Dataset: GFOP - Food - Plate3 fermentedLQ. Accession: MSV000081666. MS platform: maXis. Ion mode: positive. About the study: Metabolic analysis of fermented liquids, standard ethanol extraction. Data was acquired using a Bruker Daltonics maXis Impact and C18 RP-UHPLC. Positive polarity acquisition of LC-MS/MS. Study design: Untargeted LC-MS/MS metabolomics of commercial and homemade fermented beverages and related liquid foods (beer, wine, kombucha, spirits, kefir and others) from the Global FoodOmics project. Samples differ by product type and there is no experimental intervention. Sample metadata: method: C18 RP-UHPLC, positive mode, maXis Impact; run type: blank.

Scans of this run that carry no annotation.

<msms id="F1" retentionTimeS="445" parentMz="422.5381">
<mz_array>112.9900 131.0013 149.0113 167.0224 413.9765 415.9735</mz_array>
<intensity_array>216 539 999 326 106 136</intensity_array>
</msms>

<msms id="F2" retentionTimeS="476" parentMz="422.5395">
<mz_array>131.0012 149.0126 167.0217 377.0114</mz_array>
<intensity_array>999 917 340 138</intensity_array>
</msms>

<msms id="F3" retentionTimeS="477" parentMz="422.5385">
<mz_array>98.9775 112.9916 130.9996 149.0112 167.0226 331.9678</mz_array>
<intensity_array>166 147 999 823 558 187</intensity_array>
</msms>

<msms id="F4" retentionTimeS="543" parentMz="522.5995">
<mz_array>522.5245 522.5997</mz_array>
<intensity_array>51 999</intensity_array>
</msms>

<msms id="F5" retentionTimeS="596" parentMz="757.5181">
<mz_array>184.0725 284.8123 755.4542 757.5187</mz_array>
<intensity_array>48 55 55 999</intensity_array>
</msms>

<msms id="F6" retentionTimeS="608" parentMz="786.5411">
<mz_array>184.0732 186.1167 284.8124 786.5369</mz_array>
<intensity_array>165 38 64 999</intensity_array>
</msms>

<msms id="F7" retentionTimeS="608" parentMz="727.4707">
<mz_array>704.9604 727.4734</mz_array>
<intensity_array>77 999</intensity_array>
</msms>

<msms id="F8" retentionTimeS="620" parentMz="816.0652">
<mz_array>184.0737 284.8132 337.1058 814.5615 816.0655</mz_array>
<intensity_array>181 52 112 112 999</intensity_array>
</msms>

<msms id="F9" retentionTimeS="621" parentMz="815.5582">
<mz_array>157.1241 184.0717 190.9008 284.8117 447.2946 621.4303 815.5585</mz_array>
<intensity_array>45 100 52 40 55 43 999</intensity_array>
</msms>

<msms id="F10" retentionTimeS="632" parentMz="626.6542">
<mz_array>190.9012 331.9517 393.9672 394.9705 413.9713 414.9829 415.9724 416.9761 456.9906 477.0088 477.9910 478.9997 539.9994 541.0055 542.0067 558.0117 559.0208 622.0009 622.0283 623.0314 624.0328 625.0335</mz_array>
<intensity_array>42 23 21 58 26 23 21 21 31 23 47 47 35 109 57 24 74 23 31 999 663 74</intensity_array>
</msms>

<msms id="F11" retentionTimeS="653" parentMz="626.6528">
<mz_array>190.9032 245.9336 351.9595 393.9726 394.9737 413.9742 415.9734 456.9889 477.0023 477.9864 478.9946 540.0066 541.0112 542.0120 559.0172 622.0257 623.0310 623.3875 624.0336 624.3769 625.0363</mz_array>
<intensity_array>56 24 24 28 32 30 27 47 33 39 25 28 140 64 54 35 999 20 591 23 76</intensity_array>
</msms>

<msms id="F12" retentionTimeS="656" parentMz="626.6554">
<mz_array>190.9026 269.9332 289.9414 331.9554 333.9461 352.9627 393.9628 394.9758 456.9819 476.9972 477.9915 478.9921 541.0087 542.0095 558.0236 559.0209 560.0233 622.9534 623.0323 623.3704 624.0333 624.3834 625.0377</mz_array>
<intensity_array>87 24 25 23 29 25 30 38 33 28 28 59 160 78 32 71 41 32 999 27 679 32 75</intensity_array>
</msms>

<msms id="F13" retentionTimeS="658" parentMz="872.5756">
<mz_array>87.0451 190.9061 200.1228 203.0521 258.1591 358.8139 417.2487 533.3221 649.4195 707.4573 849.5817 870.1022 872.5767</mz_array>
<intensity_array>46 39 47 33 37 24 63 62 26 33 32 35 999</intensity_array>
</msms>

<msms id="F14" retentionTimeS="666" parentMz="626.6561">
<mz_array>190.9012 231.0817 353.9588 393.9697 478.9924 540.0009 541.0049 542.0089 622.0302 623.0334 623.3759 624.0361 625.0404</mz_array>
<intensity_array>109 35 33 36 66 42 127 52 42 999 52 496 100</intensity_array>
</msms>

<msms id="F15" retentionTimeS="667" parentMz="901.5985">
<mz_array>87.0431 157.1202 190.8998 200.1207 337.1017 417.2449 475.2884 533.3188 591.3768 649.4209 707.4490 765.5018 766.5049 823.5393 881.5752 899.1227 899.5950 901.5959</mz_array>
<intensity_array>48 19 34 37 44 31 41 23 28 44 39 25 23 23 22 28 20 999</intensity_array>
</msms>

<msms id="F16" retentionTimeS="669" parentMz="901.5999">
<mz_array>157.1326 475.2834 533.3239 649.4202 765.4991 823.5310 899.1056 901.5950</mz_array>
<intensity_array>29 48 47 31 31 49 51 999</intensity_array>
</msms>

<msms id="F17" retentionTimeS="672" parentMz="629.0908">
<mz_array>438.2811 447.2883 505.3349 627.3959 629.0942</mz_array>
<intensity_array>40 44 34 35 999</intensity_array>
</msms>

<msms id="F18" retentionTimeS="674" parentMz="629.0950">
<mz_array>190.9013 331.2139 505.3360 621.4199 629.0956</mz_array>
<intensity_array>34 38 64 34 999</intensity_array>
</msms>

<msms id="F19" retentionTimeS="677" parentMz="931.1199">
<mz_array>117.0892 417.2456 475.2924 533.3245 591.3759 649.3969 707.4457 708.4513 765.4926 928.1398 928.6448 931.1216</mz_array>
<intensity_array>23 38 41 26 34 30 21 25 27 33 47 999</intensity_array>
</msms>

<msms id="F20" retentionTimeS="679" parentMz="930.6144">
<mz_array>87.0436 337.1046 417.2458 475.2909 533.3290 591.3616 592.3571 649.4122 707.4540 765.5040 881.5767 928.1414 928.6465 930.6187</mz_array>
<intensity_array>22 20 25 29 33 29 21 31 36 38 18 23 36 999</intensity_array>
</msms>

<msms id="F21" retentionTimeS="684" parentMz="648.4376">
<mz_array>337.1043 338.1028 648.4383</mz_array>
<intensity_array>742 91 999</intensity_array>
</msms>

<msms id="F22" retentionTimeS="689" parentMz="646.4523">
<mz_array>337.1055 351.2275 447.2917 632.0872</mz_array>
<intensity_array>999 226 157 169</intensity_array>
</msms>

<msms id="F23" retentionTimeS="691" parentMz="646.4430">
<mz_array>203.0500 233.1742 337.1057 417.2475 447.2951 475.2935 540.3572 621.4283 632.4064</mz_array>
<intensity_array>215 204 999 212 297 223 201 209 276</intensity_array>
</msms>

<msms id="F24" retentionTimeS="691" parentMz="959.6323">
<mz_array>157.1236 475.2919 533.3212 591.3770 649.4146 650.4198 765.5002 957.1633 957.6656 959.6394</mz_array>
<intensity_array>32 44 38 61 36 33 33 47 55 999</intensity_array>
</msms>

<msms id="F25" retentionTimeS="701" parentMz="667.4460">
<mz_array>87.0433 200.1209 475.2895 646.9308 651.4266 651.7564 667.4467</mz_array>
<intensity_array>36 30 51 34 53 55 999</intensity_array>
</msms>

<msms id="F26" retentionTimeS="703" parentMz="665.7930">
<mz_array>90.9773 132.9859 135.0028 158.9650 190.9066 284.8085 342.2174 359.2017 365.2255 438.2876 475.2793 481.3059 533.3298 563.3832 649.4092 651.4312 651.7712 663.5125</mz_array>
<intensity_array>901 494 683 551 689 459 454 459 574 643 465 562 861 500 539 655 999 522</intensity_array>
</msms>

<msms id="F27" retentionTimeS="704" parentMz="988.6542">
<mz_array>200.1245 591.3665 649.4067 823.5410 988.6583</mz_array>
<intensity_array>41 72 45 41 999</intensity_array>
</msms>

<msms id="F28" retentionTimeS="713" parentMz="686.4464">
<mz_array>135.0008 190.9021 417.2446 452.2842 475.2913 539.3513 683.4607 686.4479</mz_array>
<intensity_array>47 40 35 32 46 32 35 999</intensity_array>
</msms>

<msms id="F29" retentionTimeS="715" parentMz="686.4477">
<mz_array>87.0429 99.0821 132.9855 135.0021 394.2453 423.2392 475.2918 481.3110 591.3604 670.7905 671.1135 671.4543 672.1159 684.9429 686.4509</mz_array>
<intensity_array>25 27 29 27 31 28 41 34 30 40 70 46 25 26 999</intensity_array>
</msms>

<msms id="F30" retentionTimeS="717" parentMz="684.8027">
<mz_array>158.9615 337.1050 359.2054 394.7469 467.3101 539.3510 649.4211 655.4273 670.7906 671.1203</mz_array>
<intensity_array>433 523 433 547 414 609 480 371 480 999</intensity_array>
</msms>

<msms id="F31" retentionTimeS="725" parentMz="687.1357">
<mz_array>684.4276 685.3734 685.4351 687.1333</mz_array>
<intensity_array>36 39 247 999</intensity_array>
</msms>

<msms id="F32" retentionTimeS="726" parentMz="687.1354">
<mz_array>132.9875 186.1262 389.2462 409.2696 467.3134 671.1201 685.4368 687.1355</mz_array>
<intensity_array>59 31 37 49 41 38 198 999</intensity_array>
</msms>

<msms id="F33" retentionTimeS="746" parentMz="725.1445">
<mz_array>90.9780 135.0039 158.9659 365.2163 452.2865 685.4434 709.4877 709.8215 710.1462 725.1457</mz_array>
<intensity_array>46 45 61 46 61 152 64 86 47 999</intensity_array>
</msms>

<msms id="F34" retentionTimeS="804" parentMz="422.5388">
<mz_array>98.9754 112.9904 116.9653 131.0012 132.0074 146.9726 149.0116 167.0192 330.4068 393.9710</mz_array>
<intensity_array>133 178 117 850 131 111 999 313 151 172</intensity_array>
</msms>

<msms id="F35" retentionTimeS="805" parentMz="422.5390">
<mz_array>98.9761 112.9901 116.9839 131.0009 134.9965 149.0118 167.0229 247.9080 252.9049 331.9535</mz_array>
<intensity_array>163 118 200 999 146 948 515 136 158 136</intensity_array>
</msms>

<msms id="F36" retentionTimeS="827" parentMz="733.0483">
<mz_array>115.0365 131.0028 149.0090 150.0172 167.0215 377.0158 386.0274 602.0195 622.0321 623.0378 644.0102</mz_array>
<intensity_array>84 178 190 133 239 467 82 97 999 143 725</intensity_array>
</msms>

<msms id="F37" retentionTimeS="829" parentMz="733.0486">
<mz_array>131.0015 149.0142 167.0216 377.0171 602.0227 622.0306 623.0250 644.0094</mz_array>
<intensity_array>218 228 228 626 117 948 163 999</intensity_array>
</msms>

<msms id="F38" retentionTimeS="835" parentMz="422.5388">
<mz_array>131.0002 149.0095 167.0208 190.8761 233.0350 413.9723</mz_array>
<intensity_array>999 978 432 169 178 207</intensity_array>
</msms>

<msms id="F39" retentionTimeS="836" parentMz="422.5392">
<mz_array>130.9993 149.0148 167.0213 276.4813 297.4944 298.4908 376.5148</mz_array>
<intensity_array>811 999 436 231 184 250 224</intensity_array>
</msms>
